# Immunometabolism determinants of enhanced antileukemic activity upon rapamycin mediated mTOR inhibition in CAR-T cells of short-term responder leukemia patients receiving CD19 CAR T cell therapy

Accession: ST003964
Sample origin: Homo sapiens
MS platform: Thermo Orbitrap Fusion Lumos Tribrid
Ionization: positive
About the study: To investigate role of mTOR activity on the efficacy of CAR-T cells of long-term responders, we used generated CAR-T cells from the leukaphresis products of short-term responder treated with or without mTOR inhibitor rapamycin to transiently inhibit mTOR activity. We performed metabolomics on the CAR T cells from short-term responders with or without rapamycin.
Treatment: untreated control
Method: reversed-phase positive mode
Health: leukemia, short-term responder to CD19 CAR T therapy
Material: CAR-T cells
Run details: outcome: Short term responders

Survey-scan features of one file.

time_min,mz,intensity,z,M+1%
1.17,118.0862,1.4e6,-,-
1.17,435.1275,1.2e6,-,-
1.17,192.0243,1.1e6,-,-
1.17,331.0698,1.0e6,-,-
1.17,140.0682,8.9e5,-,-
1.17,170.0576,7.9e5,-,-
1.17,367.1392,5.5e5,-,-
1.17,131.0338,4.2e5,-,-
1.17,348.0793,4.1e5,-,-
1.17,186.0163,4.0e5,-,-
1.17,198.0526,3.8e5,-,-
1.17,139.5309,3.3e5,-,-
1.17,130.9664,3.1e5,-,-
1.17,158.0028,3.0e5,-,-
1.17,317.0391,2.7e5,-,-
1.18,139.9821,1.7e6,-,-
1.18,132.0764,1.6e6,-,-
1.18,135.9453,1.1e6,-,-
1.18,186.9563,1.0e6,-,-
1.18,441.1762,9.4e5,-,-
1.18,116.9662,8.2e5,-,-
1.18,166.0532,8.0e5,-,-
1.18,163.9402,7.7e5,-,-
1.18,124.9998,6.3e5,-,-
1.18,182.9852,5.1e5,-,-
1.18,259.1072,4.8e5,-,-
1.18,378.1158,4.2e5,-,-
1.18,176.1030,3.7e5,-,-
1.18,167.9771,3.4e5,-,-
1.19,304.0323,5.2e5,-,-
1.19,447.0674,4.9e5,-,-
1.19,326.0140,4.9e5,-,-
1.19,332.0384,4.4e5,-,-
1.19,183.0864,3.5e5,-,-
1.19,184.9696,3.3e5,-,-
1.19,326.0307,3.1e5,-,-
1.19,129.0658,2.9e5,-,-
1.19,324.0594,2.9e5,-,-
1.20,238.9278,9.7e5,-,-
1.20,348.8572,9.2e5,-,-
